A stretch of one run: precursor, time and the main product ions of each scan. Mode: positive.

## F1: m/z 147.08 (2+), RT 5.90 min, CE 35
Vs [> 50 %]: 130.05
M [4–15 %]: 131.16

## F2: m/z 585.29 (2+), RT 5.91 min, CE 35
Vs [> 50 %]: 472.14; 566.61
S [15–50 %]: 293.01; 476.36; 486.01; 487.23; 487.94; 568.46
M [4–15 %]: 292.32

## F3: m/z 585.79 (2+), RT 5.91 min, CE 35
Vs [> 50 %]: 292.84; 337.99; 411.28; 435.09; 438.42; 439.57
S [15–50 %]: 292.05; 486.46
M [4–15 %]: 184.28; 273.61

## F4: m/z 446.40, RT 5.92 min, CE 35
Vs [> 50 %]: 184.26; 315.39; 323.90; 347.20; 427.71; 430.06
S [15–50 %]: 175.95; 183.08; 185.24; 259.46; 267.13; 327.57; 348.29; 349.49; 428.74
M [4–15 %]: 319.04

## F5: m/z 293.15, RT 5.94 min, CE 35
Vs [> 50 %]: 147.10

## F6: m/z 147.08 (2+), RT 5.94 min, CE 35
Vs [> 50 %]: 130.07
M [4–15 %]: 131.08

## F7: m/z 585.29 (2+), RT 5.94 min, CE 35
Vs [> 50 %]: 292.74; 389.16
S [15–50 %]: 213.19; 390.39; 538.44

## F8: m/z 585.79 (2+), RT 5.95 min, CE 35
Vs [> 50 %]: 293.01
S [15–50 %]: 394.29; 485.94
M [4–15 %]: 184.00; 396.46; 439.52; 488.02

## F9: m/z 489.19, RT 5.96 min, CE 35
Vs [> 50 %]: 147.19

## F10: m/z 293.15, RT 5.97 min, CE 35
Vs [> 50 %]: 147.11
M [4–15 %]: 130.16

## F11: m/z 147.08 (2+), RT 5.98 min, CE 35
Vs [> 50 %]: 130.07
M [4–15 %]: 131.11

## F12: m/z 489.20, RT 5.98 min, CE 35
Vs [> 50 %]: 147.15
S [15–50 %]: 148.23
M [4–15 %]: 356.16; 456.34

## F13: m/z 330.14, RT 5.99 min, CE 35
Vs [> 50 %]: 184.23
S [15–50 %]: 286.16
M [4–15 %]: 285.18

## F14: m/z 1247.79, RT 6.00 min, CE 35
Vs [> 50 %]: 1101.78
M [4–15 %]: 665.60

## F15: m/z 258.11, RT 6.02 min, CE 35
Vs [> 50 %]: 104.11
M [4–15 %]: 105.19

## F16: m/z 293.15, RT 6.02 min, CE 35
Vs [> 50 %]: 147.11

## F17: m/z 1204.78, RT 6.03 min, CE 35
Vs [> 50 %]: 1101.41
M [4–15 %]: 665.48; 1043.38; 1102.59

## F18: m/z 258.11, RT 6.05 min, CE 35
Vs [> 50 %]: 104.10
M [4–15 %]: 105.19

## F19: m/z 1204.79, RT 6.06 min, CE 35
Vs [> 50 %]: 1101.44
M [4–15 %]: 665.43; 1043.57; 1083.62

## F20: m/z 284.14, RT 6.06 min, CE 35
Vs [> 50 %]: 104.10
M [4–15 %]: 87.05; 193.18; 265.24

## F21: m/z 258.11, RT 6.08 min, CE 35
Vs [> 50 %]: 104.11
M [4–15 %]: 105.23

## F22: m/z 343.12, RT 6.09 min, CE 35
Vs [> 50 %]: 324.98
M [4–15 %]: 289.00; 324.37

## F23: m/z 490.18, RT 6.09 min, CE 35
Vs [> 50 %]: 148.04

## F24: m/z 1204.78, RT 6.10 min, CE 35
Vs [> 50 %]: 1101.42
M [4–15 %]: 892.55

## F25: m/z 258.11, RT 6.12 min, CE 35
Vs [> 50 %]: 104.09
M [4–15 %]: 105.17

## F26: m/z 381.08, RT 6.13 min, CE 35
Vs [> 50 %]: 312.04
S [15–50 %]: 290.12; 311.22; 313.04
M [4–15 %]: 314.11

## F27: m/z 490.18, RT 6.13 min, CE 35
Vs [> 50 %]: 148.10

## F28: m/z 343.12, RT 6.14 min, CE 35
Vs [> 50 %]: 324.93
S [15–50 %]: 288.94
M [4–15 %]: 180.10; 271.01; 325.99

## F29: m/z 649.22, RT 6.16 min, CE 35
Vs [> 50 %]: 325.04
S [15–50 %]: 288.84
M [4–15 %]: 223.13; 258.80; 271.03; 485.51; 486.78

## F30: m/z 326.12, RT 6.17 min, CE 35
Vs [> 50 %]: 288.98
S [15–50 %]: 258.88; 271.06; 288.37
M [4–15 %]: 127.13; 145.04; 163.09; 253.04; 289.91; 307.07

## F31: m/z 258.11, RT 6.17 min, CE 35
Vs [> 50 %]: 104.11
M [4–15 %]: 105.21

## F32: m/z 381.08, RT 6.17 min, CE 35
Vs [> 50 %]: 311.98
M [4–15 %]: 290.11; 311.20; 312.97; 314.12

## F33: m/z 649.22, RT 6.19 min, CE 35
Vs [> 50 %]: 324.96
S [15–50 %]: 289.11
M [4–15 %]: 223.16; 253.10; 258.88; 271.09; 486.02; 486.75

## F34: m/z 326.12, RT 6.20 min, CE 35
Vs [> 50 %]: 288.82
S [15–50 %]: 271.05
M [4–15 %]: 127.15; 145.10; 162.91; 253.04; 258.94; 289.98; 307.00

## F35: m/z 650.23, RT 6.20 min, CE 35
Vs [> 50 %]: 324.94
S [15–50 %]: 288.97
M [4–15 %]: 271.12; 325.91; 486.71

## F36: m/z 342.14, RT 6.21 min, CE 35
Vs [> 50 %]: 325.01
S [15–50 %]: 289.10
M [4–15 %]: 180.07; 271.16; 288.44

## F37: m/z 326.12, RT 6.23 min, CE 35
Vs [> 50 %]: 289.00
S [15–50 %]: 258.83; 270.99; 288.33
M [4–15 %]: 127.10; 145.10; 163.06; 253.02; 289.92; 307.01

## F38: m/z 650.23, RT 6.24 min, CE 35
Vs [> 50 %]: 325.00
S [15–50 %]: 288.99
M [4–15 %]: 223.05; 253.18; 258.87; 271.16; 325.84; 486.19; 486.86

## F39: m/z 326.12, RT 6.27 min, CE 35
Vs [> 50 %]: 288.95
S [15–50 %]: 271.02
M [4–15 %]: 127.12; 145.00; 162.98; 247.09; 253.02; 258.85; 288.25; 289.96; 307.05

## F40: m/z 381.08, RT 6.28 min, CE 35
Vs [> 50 %]: 311.92
M [4–15 %]: 290.10; 312.97; 314.02

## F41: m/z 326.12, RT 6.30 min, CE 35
Vs [> 50 %]: 288.92
S [15–50 %]: 271.00
M [4–15 %]: 127.12; 145.10; 162.98; 247.08; 253.02; 258.89; 288.29; 289.90; 307.03

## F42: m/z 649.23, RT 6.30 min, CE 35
Vs [> 50 %]: 325.01
S [15–50 %]: 289.07; 486.47
M [4–15 %]: 223.10; 271.20; 306.08

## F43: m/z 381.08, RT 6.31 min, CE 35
Vs [> 50 %]: 311.92
M [4–15 %]: 290.06; 313.09; 314.07

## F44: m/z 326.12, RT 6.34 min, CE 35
Vs [> 50 %]: 288.93
S [15–50 %]: 258.90; 271.05
M [4–15 %]: 127.08; 145.04; 162.96; 253.03; 268.18; 288.29; 289.86; 307.06

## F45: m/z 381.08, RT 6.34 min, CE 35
Vs [> 50 %]: 311.92
S [15–50 %]: 290.07
M [4–15 %]: 312.92; 314.06

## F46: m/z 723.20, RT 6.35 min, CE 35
Vs [> 50 %]: 381.20

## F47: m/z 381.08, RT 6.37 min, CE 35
Vs [> 50 %]: 311.93
S [15–50 %]: 313.10
M [4–15 %]: 219.12; 290.13; 314.09

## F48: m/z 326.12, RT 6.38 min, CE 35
Vs [> 50 %]: 288.87
S [15–50 %]: 271.02
M [4–15 %]: 127.07; 145.05; 162.96; 252.99; 258.90; 268.25; 289.91; 307.05

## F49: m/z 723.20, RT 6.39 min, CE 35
Vs [> 50 %]: 381.21

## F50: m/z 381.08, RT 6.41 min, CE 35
Vs [> 50 %]: 311.94
M [4–15 %]: 201.03; 219.09; 312.99; 313.98

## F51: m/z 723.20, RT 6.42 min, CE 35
Vs [> 50 %]: 381.12

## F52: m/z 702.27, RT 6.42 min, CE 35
Vs [> 50 %]: 359.96
S [15–50 %]: 289.12; 343.05; 504.74; 521.36
M [4–15 %]: 306.87; 324.92; 360.82; 375.61; 486.76; 503.56; 522.95

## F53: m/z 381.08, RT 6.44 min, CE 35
Vs [> 50 %]: 311.95
S [15–50 %]: 313.00
M [4–15 %]: 201.12; 219.15; 314.04

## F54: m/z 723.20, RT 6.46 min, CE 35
Vs [> 50 %]: 381.15

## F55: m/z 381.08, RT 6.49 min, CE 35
Vs [> 50 %]: 311.98
S [15–50 %]: 313.02
M [4–15 %]: 201.09; 219.12; 313.98

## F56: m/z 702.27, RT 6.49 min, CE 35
Vs [> 50 %]: 325.11; 360.17; 361.10; 522.35
S [15–50 %]: 247.07; 289.41; 342.96
M [4–15 %]: 298.22; 503.48; 523.24

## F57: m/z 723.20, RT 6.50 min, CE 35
Vs [> 50 %]: 381.24

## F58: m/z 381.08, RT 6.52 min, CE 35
Vs [> 50 %]: 311.99
S [15–50 %]: 312.97
M [4–15 %]: 201.06; 219.14; 313.97

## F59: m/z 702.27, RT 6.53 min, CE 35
Vs [> 50 %]: 343.10; 360.06; 522.20
S [15–50 %]: 289.08; 291.91; 324.87; 504.39; 655.00
M [4–15 %]: 360.70; 505.00

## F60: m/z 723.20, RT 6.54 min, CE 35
Vs [> 50 %]: 381.05

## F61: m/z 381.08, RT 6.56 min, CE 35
Vs [> 50 %]: 312.03
S [15–50 %]: 313.03
M [4–15 %]: 201.10; 219.12; 310.99; 314.12

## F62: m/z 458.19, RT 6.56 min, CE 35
Vs [> 50 %]: 362.20
M [4–15 %]: 278.02; 325.09; 367.00; 368.07; 395.00; 411.04; 439.21; 440.17

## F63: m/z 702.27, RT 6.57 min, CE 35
Vs [> 50 %]: 360.04; 504.42
S [15–50 %]: 324.96; 343.05; 360.95; 486.39; 522.57
M [4–15 %]: 289.08; 291.56; 306.85; 521.67; 576.59

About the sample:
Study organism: Solanum melongena
MS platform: LTQ-FT (Thermo Fisher Scientific)
Run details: tissue: fruit; cultivar: Senryounigou; organism: Solanum melongena
Dataset: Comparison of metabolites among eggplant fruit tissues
